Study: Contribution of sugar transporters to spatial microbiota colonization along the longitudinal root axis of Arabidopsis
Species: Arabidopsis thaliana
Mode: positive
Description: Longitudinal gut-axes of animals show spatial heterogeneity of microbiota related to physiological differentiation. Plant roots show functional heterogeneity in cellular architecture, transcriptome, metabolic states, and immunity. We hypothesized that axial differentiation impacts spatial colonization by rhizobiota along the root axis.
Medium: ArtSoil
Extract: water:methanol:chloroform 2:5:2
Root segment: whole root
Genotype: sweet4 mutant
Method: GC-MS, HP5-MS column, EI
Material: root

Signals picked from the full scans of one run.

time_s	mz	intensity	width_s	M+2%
1284	319.1	4.3e3	2	22
1284	233.1	4.0e3	2	-
1284	173.0	2.7e3	2	-
1284	220.1	2.6e3	2	-
1284	203.1	2.5e3	3	-
1284	332.1	2.3e3	3	-
1285	229.1	2.5e3	2	-
1288	341.0	1.7e4	2	29
1288	369.1	9.6e3	2	-
1288	415.1	8.0e3	2	28
1288	265.0	5.4e3	2	-
1288	370.1	4.7e3	2	-
1288	279.0	3.8e3	2	-
1288	145.0	3.2e3	2	-
1288	403.0	2.9e3	2	-
1288	399.0	2.7e3	2	-
1288	431.1	1.4e4	2	17
1288	267.0	9.3e3	2	-
1288	327.0	8.3e3	2	-
1288	505.1	6.7e3	2	17
1288	401.0	6.6e3	2	-
1288	324.9	4.3e3	2	-
1288	269.0	3.0e3	3	-
1288	339.0	3.0e3	2	-
1288	329.0	2.7e3	2	-
1288	371.1	2.6e3	2	24
1288	475.0	2.5e3	2	-
1288	489.1	2.3e3	2	-
1288	503.2	2.0e4	2	-
1296	105.0	4.2e3	3	-
1296	297.1	4.2e3	2	-
1296	159.0	2.8e3	2	-
1297	137.0	5.2e3	2	-
1297	239.1	5.0e3	2	-
1297	257.0	3.1e3	3	-
1297	220.0	2.5e3	3	-
1297	357.1	5.7e3	2	16
1297	169.0	4.2e3	3	-
1297	361.2	4.8e3	3	-
1297	103.0	1.1e4	3	-
1297	189.0	4.6e3	3	-
1297	259.1	3.7e3	2	-
1297	130.0	3.2e3	3	-
1297	157.0	3.1e3	3	-
1297	197.0	8.8e3	2	29
1297	219.1	6.3e3	3	-
1297	243.1	4.0e3	3	-
1297	203.1	3.2e3	3	-
1297	291.1	2.8e3	2	-
1297	345.1	2.2e3	2	-
1298	129.0	1.7e4	2	-
1298	318.1	1.1e4	2	-
1298	305.1	9.1e3	2	-
1298	433.2	8.7e3	2	-
1298	319.1	6.9e3	2	-
1298	230.1	5.6e3	2	-
1298	231.1	4.6e3	2	-
1298	434.2	4.4e3	2	-
1298	233.1	3.6e3	3	-
1298	143.0	3.5e3	3	-
1298	271.1	3.1e3	3	-
1298	320.1	3.0e3	2	-
1298	435.2	3.0e3	2	-
1298	171.0	2.4e3	2	-
1298	132.0	2.4e3	3	-
1298	245.1	2.2e3	3	-
1298	218.1	1.5e4	3	-
1298	289.1	8.9e3	2	-
1298	293.1	4.7e3	2	-
1298	343.1	4.5e3	2	-
1298	265.0	4.0e3	3	-
1298	306.1	3.5e3	2	-
1298	273.1	2.3e3	2	-
1302	227.0	2.4e3	2	-
1317	233.1	5.7e3	2	-
1317	116.0	4.1e3	2	-
1317	223.1	3.9e3	2	-
1317	134.0	3.5e3	3	-
1317	175.0	3.3e3	2	-
1317	201.0	3.2e3	2	-
1317	187.1	2.8e3	2	-
1317	139.1	2.8e3	2	-
1317	319.1	1.9e4	2	14
1317	117.0	1.7e4	2	-
1317	133.0	1.7e4	2	-
1317	331.1	1.7e4	2	29
1317	131.0	1.7e4	2	-
1317	149.0	1.6e4	2	-
1317	232.1	1.4e4	2	-
1317	229.1	1.3e4	2	-
1317	189.0	1.3e4	2	-
1317	231.1	1.2e4	2	-
1317	293.1	1.1e4	2	-
1317	294.1	1.1e4	2	-
1317	157.0	1.0e4	2	-
1317	235.1	1.0e4	2	-
1317	305.1	9.0e3	2	-
1317	203.0	8.5e3	2	-
1317	143.0	7.9e3	2	-
1317	155.0	7.0e3	2	-
